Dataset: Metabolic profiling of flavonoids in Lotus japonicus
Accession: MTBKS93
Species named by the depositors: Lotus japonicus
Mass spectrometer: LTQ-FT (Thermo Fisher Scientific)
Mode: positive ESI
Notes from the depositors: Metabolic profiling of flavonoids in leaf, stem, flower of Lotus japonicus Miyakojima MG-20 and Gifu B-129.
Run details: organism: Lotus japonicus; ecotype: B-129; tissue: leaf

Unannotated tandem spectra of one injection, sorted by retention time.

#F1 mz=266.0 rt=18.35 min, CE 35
(248.5,9),(249.1,100)

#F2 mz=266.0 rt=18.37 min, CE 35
(249.0,100)

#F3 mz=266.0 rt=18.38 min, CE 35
(180.1,2),(249.0,100)

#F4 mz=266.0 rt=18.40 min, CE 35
(249.0,100)

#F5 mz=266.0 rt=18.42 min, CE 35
(249.2,100)

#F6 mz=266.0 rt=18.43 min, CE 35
(180.2,2),(249.1,100)

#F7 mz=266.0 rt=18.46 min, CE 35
(249.0,100)

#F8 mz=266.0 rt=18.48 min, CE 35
(249.1,100)

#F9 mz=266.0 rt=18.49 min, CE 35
(249.0,100)

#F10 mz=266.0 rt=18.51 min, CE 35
(249.0,100)

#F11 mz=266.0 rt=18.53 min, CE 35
(249.0,100)

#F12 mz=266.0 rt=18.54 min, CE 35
(249.0,100)

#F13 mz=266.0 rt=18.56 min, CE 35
(180.0,2),(249.1,100)

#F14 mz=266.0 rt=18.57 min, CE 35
(249.1,100)

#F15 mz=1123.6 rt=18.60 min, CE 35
(863.5,2),(994.6,8),(995.7,4),(1037.7,3),(1038.7,3),(1065.6,100),(1066.6,57),(1067.7,18),(1095.6,4),(1105.6,24),(1106.7,15),(1107.7,5)

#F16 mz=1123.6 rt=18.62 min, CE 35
(863.5,3),(994.7,9),(995.6,4),(1037.6,4),(1038.6,3),(1065.6,100),(1066.6,64),(1067.7,21),(1095.6,3),(1096.8,2),(1105.6,25),(1106.7,18),(1107.7,6)

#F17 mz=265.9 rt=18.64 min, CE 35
(249.0,100)

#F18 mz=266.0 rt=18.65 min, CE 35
(249.0,100)

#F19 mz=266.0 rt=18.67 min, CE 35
(249.1,100)

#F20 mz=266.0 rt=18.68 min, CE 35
(249.0,100)

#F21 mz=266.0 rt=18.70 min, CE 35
(249.0,100)

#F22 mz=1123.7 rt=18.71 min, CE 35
(994.6,6),(995.6,5),(996.7,2),(1037.5,3),(1038.7,2),(1065.6,100),(1066.6,59),(1067.6,19),(1095.6,3),(1096.7,2),(1105.6,23),(1106.7,14),(1107.8,5)

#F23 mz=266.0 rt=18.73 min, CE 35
(249.0,100)

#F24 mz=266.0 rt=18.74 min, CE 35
(249.1,100)

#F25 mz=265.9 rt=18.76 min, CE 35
(249.1,100)

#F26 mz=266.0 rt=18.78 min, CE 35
(249.0,100)

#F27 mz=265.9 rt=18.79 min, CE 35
(249.1,100)

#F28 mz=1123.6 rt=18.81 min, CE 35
(863.5,2),(898.6,2),(994.7,6),(995.6,6),(1037.6,3),(1038.6,2),(1065.7,100),(1066.6,57),(1067.7,18),(1095.7,4),(1105.6,22),(1106.6,15),(1107.8,5)

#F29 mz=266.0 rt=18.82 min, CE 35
(249.0,100)

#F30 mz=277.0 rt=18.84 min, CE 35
(163.0,9),(180.0,2),(260.0,100),(261.0,9)

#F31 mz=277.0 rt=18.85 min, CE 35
(140.1,2),(162.9,10),(180.0,3),(259.9,100),(261.0,8)

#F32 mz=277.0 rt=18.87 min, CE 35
(162.9,8),(180.0,2),(260.0,100),(261.1,9)

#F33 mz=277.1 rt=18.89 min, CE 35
(162.9,7),(260.0,100),(261.1,9)

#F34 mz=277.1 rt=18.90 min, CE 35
(162.9,9),(180.1,2),(260.0,100),(261.0,7)

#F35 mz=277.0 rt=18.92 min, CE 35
(145.0,2),(162.9,8),(180.1,2),(260.0,100),(261.1,7)

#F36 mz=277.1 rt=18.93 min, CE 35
(145.1,2),(162.9,8),(180.1,2),(260.0,100),(261.1,9)

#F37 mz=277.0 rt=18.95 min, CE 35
(163.0,7),(180.1,2),(260.0,100),(261.0,6)

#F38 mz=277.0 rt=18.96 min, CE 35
(140.0,2),(145.0,2),(162.9,8),(260.0,100),(261.0,9)

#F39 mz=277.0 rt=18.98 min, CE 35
(140.1,3),(162.9,9),(180.1,3),(260.0,100),(261.1,6)

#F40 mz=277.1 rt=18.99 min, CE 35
(140.1,2),(145.1,2),(162.9,8),(180.1,2),(260.0,100),(261.1,8)

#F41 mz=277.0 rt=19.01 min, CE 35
(140.0,2),(162.9,8),(180.1,2),(260.0,100),(261.1,9)

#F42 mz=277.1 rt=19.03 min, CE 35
(140.1,2),(145.0,2),(162.9,6),(180.0,3),(260.0,100),(261.0,10)

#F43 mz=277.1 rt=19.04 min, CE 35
(145.1,2),(163.0,7),(180.0,2),(260.0,100),(261.1,6)

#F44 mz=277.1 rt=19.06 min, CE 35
(140.2,2),(162.9,8),(260.0,100),(261.0,8)

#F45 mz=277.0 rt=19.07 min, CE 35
(140.1,2),(163.0,8),(180.1,2),(260.0,100),(261.0,8)

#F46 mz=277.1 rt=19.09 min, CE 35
(163.1,8),(260.0,100),(261.1,9)

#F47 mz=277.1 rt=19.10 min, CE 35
(162.9,7),(180.2,2),(260.0,100),(261.0,6)

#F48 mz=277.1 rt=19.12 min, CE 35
(145.0,2),(162.9,9),(180.0,2),(260.0,100),(261.0,8)

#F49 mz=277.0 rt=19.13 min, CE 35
(145.1,2),(163.0,8),(180.1,2),(260.0,100),(261.1,8)

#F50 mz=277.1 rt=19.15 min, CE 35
(140.1,2),(162.9,7),(180.1,2),(260.0,100),(261.1,9)

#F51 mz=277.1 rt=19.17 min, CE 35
(163.1,6),(180.1,3),(260.0,100),(261.1,8)

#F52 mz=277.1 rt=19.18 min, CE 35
(145.0,2),(163.0,8),(180.2,2),(260.0,100),(261.0,7)

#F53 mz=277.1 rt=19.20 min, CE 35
(145.0,2),(163.0,7),(180.2,2),(260.0,100),(261.1,9)

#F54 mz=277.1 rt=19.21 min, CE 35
(145.1,2),(163.0,8),(260.0,100),(261.0,10)

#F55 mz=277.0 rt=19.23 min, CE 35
(162.9,8),(260.0,100),(261.0,6)

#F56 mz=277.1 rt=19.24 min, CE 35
(163.0,7),(260.0,100),(261.1,8)

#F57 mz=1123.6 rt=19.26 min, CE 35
(863.5,3),(994.7,6),(995.7,5),(996.7,2),(1037.6,4),(1038.6,3),(1065.7,100),(1066.7,69),(1067.8,19),(1095.8,4),(1105.7,25),(1106.7,17),(1107.7,5)

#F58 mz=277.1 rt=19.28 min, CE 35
(162.9,9),(260.0,100),(261.1,8)

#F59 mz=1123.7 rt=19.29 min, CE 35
(863.4,2),(898.5,2),(994.7,7),(995.7,4),(1037.6,4),(1038.6,2),(1065.6,100),(1066.6,67),(1067.7,20),(1095.5,5),(1105.6,25),(1106.7,15),(1107.8,5)

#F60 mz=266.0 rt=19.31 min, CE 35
(249.0,100)

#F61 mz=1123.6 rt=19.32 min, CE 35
(863.5,3),(994.6,7),(995.6,4),(1037.7,3),(1038.7,3),(1065.6,100),(1066.7,66),(1067.7,17),(1095.6,4),(1096.6,2),(1105.6,24),(1106.7,18),(1107.7,5)

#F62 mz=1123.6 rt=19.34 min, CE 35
(863.4,3),(994.6,8),(995.6,4),(1037.6,4),(1065.6,100),(1066.6,63),(1067.7,18),(1095.7,4),(1096.6,2),(1105.6,26),(1106.6,17),(1107.7,5)

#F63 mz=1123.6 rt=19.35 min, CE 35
(863.4,2),(994.6,9),(995.6,5),(1037.6,4),(1038.7,3),(1065.6,100),(1066.6,65),(1067.6,22),(1095.6,4),(1096.6,2),(1105.7,26),(1106.6,19),(1107.7,5)
